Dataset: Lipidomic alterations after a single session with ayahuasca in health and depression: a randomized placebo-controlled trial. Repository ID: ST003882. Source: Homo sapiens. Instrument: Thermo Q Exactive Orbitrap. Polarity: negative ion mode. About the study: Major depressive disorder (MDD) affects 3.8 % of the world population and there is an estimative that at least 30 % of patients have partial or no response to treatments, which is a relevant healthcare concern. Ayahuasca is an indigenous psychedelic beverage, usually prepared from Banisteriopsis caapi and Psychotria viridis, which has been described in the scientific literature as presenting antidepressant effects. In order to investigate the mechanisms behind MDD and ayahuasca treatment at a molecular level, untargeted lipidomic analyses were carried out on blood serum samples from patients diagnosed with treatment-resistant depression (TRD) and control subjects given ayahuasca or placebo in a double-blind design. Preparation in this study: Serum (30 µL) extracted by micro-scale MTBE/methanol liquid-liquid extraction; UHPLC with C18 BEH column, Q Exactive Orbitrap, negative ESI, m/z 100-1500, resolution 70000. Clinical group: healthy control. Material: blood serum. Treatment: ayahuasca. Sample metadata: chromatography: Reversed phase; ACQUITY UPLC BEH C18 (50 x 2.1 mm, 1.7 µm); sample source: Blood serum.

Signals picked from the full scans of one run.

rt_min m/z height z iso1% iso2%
10.76 568.353 4.3e5 - - -
10.77 250.982 6.6e5 - - -
10.77 611.365 5.4e5 - - -
10.77 141.023 5.1e5 - - -
10.79 299.081 1.8e6 - - -
10.79 318.995 9.0e5 - - -
10.79 418.913 6.6e5 - - -
10.79 516.935 5.8e5 - - -
10.79 276.943 5.1e5 - - -
10.80 137.027 8.6e5 - - -
10.83 239.060 6.7e5 - - -
10.83 228.040 6.2e5 - - -
10.85 118.970 8.4e5 - - -
10.85 217.014 4.8e5 - - -
10.86 381.009 5.8e6 - - -
10.86 216.992 5.8e5 - - -
10.87 374.992 4.7e6 - - -
10.87 623.574 5.2e5 - - -
10.87 416.976 4.8e5 - - -
10.87 874.304 4.1e5 - - -
10.89 675.666 1.2e6 1 56 -
10.90 493.499 9.4e5 1 31 -
10.90 409.405 8.7e5 - - -
10.90 683.595 7.2e5 - - -
10.90 610.388 4.3e5 - - -
10.90 141.023 4.3e5 - - -
10.91 305.023 2.7e6 - - -
10.91 137.028 9.0e5 - - -
10.91 679.552 5.1e5 - - -
10.92 216.994 4.6e5 - - -
10.93 463.012 2.0e6 - - -
10.93 507.514 1.0e6 1 35 -
10.93 609.386 9.7e5 - - -
10.93 549.365 4.4e5 - - -
10.95 545.016 7.0e5 - - -
10.97 655.552 6.7e5 1 32 -
10.98 437.436 4.9e5 - - -
10.99 423.421 8.2e5 1 28 -
10.99 654.580 7.0e5 1 42 -
10.99 141.023 4.3e5 - - -
11.00 651.605 1.6e6 1 33 -
11.00 949.856 7.2e5 1 44 -
11.00 627.560 5.3e5 - - -
11.00 925.811 4.3e5 1 73 -
11.03 717.713 1.1e6 1 50 -
11.03 382.013 7.3e5 - - -
11.09 535.546 8.0e5 - - -
11.09 198.052 7.4e5 - - -
11.10 387.026 1.2e6 - - -
11.10 935.594 8.2e5 - - -
11.10 379.252 7.9e5 - - -
11.10 859.567 5.0e5 - - -
11.11 1003.554 4.6e5 - - -
11.12 389.273 1.5e6 1 38 -
11.12 773.598 8.7e5 1 57 -
11.14 549.562 9.8e5 1 46 -
11.14 936.596 7.3e5 1 60 -
11.14 749.553 7.1e5 1 59 -
11.14 913.556 5.9e5 1 81 46
11.14 839.575 5.8e5 - - -
11.15 854.593 7.4e6 - - -
11.15 829.547 4.6e6 - - -
11.15 793.567 1.6e6 1 68 -
11.15 832.546 1.5e6 - - -
11.15 907.562 1.0e6 1 67 38
11.15 760.764 4.5e5 - - -
11.16 856.561 3.0e6 1 64 -
11.16 1039.529 6.9e5 1 69 76
11.16 981.562 4.2e5 1 96 -
11.19 858.567 1.1e6 - - -
11.19 759.760 7.4e5 - - -
11.20 853.591 1.1e7 - - -
11.20 855.593 3.8e6 1 20 -
11.20 830.548 3.4e6 1 84 -
11.20 833.545 8.1e5 - - -
11.20 451.452 6.3e5 - - -
11.20 701.595 5.1e5 - - -
11.20 979.561 4.9e5 1 92 -
11.23 577.593 8.5e5 1 45 -
11.23 930.605 6.8e5 1 60 -
11.23 141.022 4.1e5 - - -
11.24 795.569 5.7e5 - - -
11.24 961.552 5.2e5 - - -
11.25 866.610 7.5e5 - - -
11.25 591.608 7.1e5 - - -
11.25 875.574 5.2e5 - - -
11.25 881.621 4.3e5 1 78 -
11.26 715.587 1.7e6 - - -
11.26 801.807 5.8e5 1 72 -
11.26 896.640 4.6e5 - - -
11.28 985.597 8.2e5 1 84 56
11.28 592.612 4.6e5 - - -
11.29 779.589 9.8e6 - - -
11.29 926.632 3.3e6 1 56 12
11.29 747.583 5.2e5 1 47 -
11.29 867.607 5.2e5 1 55 -
11.30 762.599 1.3e6 1 52 -
11.30 895.638 8.2e5 - - -
11.30 979.603 4.9e5 - - -
11.31 928.599 1.6e6 - - -
11.31 902.588 1.5e6 1 91 53
11.31 858.618 6.5e5 - - -
11.31 619.640 6.2e5 - - -
11.31 799.553 4.2e5 1 71 -
11.32 781.591 1.3e6 1 36 -
11.32 199.046 5.1e5 - - -
11.32 806.619 5.0e5 1 68 -
11.32 351.221 4.6e5 - - -
11.35 751.569 1.0e7 1 64 51
11.35 925.631 5.4e6 - - -
11.35 901.586 2.0e6 - - -
11.35 865.607 1.3e6 - - -
11.35 929.605 1.2e6 - - -
11.35 980.604 5.9e5 - - -
11.35 843.854 5.0e5 - - -
11.36 775.613 7.0e7 1 58 24
11.36 778.588 1.7e7 - - -
11.36 780.591 4.0e6 - - -
11.36 761.598 2.1e6 - - -
11.36 829.585 2.1e6 1 61 29
11.36 716.588 1.0e6 1 44 -
11.36 857.616 9.7e5 - - -
11.36 633.655 6.9e5 1 60 -
11.36 699.615 5.0e5 1 70 -
11.37 841.590 5.7e5 - - -
11.37 849.632 4.2e5 - - -
11.38 803.644 1.8e6 1 65 30
11.41 521.530 4.4e5 - - -
11.42 675.702 5.6e5 - - -
11.43 661.687 5.2e5 1 61 -
11.47 421.299 1.0e6 - - -
11.49 197.049 1.2e7 - - -
11.52 703.734 5.0e5 1 60 -
11.55 717.749 4.4e5 1 57 -
11.58 366.271 4.7e5 - - -
11.60 198.048 5.7e5 - - -
11.68 345.228 5.4e5 - - -
11.69 393.268 9.5e5 - - -
11.74 337.236 1.6e6 - - -
11.74 683.595 1.1e6 - - -
11.74 421.203 7.4e5 - - -
11.75 137.028 7.5e5 - - -
11.75 300.263 7.2e5 - - -
11.75 317.197 5.5e5 - - -
11.76 183.103 4.2e5 - - -
11.77 365.267 2.1e6 - - -
11.77 357.192 6.4e5 - - -
11.77 215.129 4.5e5 - - -
11.79 684.598 4.5e5 - - -
11.80 431.229 6.8e5 - - -
11.80 387.203 6.2e5 - - -
11.80 403.197 5.6e5 - - -
11.80 375.166 5.1e5 - - -
11.80 299.186 4.9e5 - - -
11.81 433.208 4.7e5 - - -
11.82 507.478 4.3e5 - - -
11.82 415.197 4.2e5 - - -
11.83 199.170 2.1e6 - - -
11.83 393.171 1.3e6 - - -
11.83 155.071 7.4e5 - - -
11.83 459.260 5.0e5 - - -
11.85 202.029 4.6e5 - - -
11.85 405.213 4.3e5 - - -
11.86 227.129 5.1e5 - - -
11.86 287.114 4.2e5 - - -
11.87 242.176 5.9e5 - - -
11.87 227.165 5.0e5 - - -
11.87 417.322 4.9e5 - - -
11.88 417.212 1.1e6 - - -
11.88 359.171 7.2e5 - - -
11.88 185.118 5.5e5 - - -
11.89 311.296 6.4e5 - - -
11.89 347.171 4.5e5 - - -
11.90 423.384 7.3e5 - - -
11.92 381.262 5.2e5 - - -
11.93 141.017 4.1e7 - - -
11.93 297.280 6.7e5 - - -
11.93 331.140 6.7e5 - - -
11.93 331.176 5.7e5 - - -
11.93 315.181 4.4e5 - - -
11.93 287.187 4.3e5 - - -
11.94 256.236 2.8e6 - - -
11.94 315.145 7.1e5 - - -
11.94 298.247 6.5e5 - - -
11.94 375.203 5.8e5 - - -
11.94 325.238 4.6e5 - - -
11.95 269.249 1.9e6 - - -
11.95 259.155 6.6e5 - - -
11.95 361.223 4.3e5 - - -
11.96 185.155 9.9e5 - - -
11.96 401.218 7.7e5 - - -
11.96 415.234 7.6e5 - - -
11.98 465.431 5.4e5 - - -
11.99 225.113 5.3e5 - - -
11.99 303.145 4.6e5 - - -
11.99 209.969 4.4e5 - - -
12.00 301.166 5.4e5 - - -
12.01 226.145 5.5e5 - - -
12.01 211.134 4.3e5 - - -
12.03 429.249 4.2e5 - - -
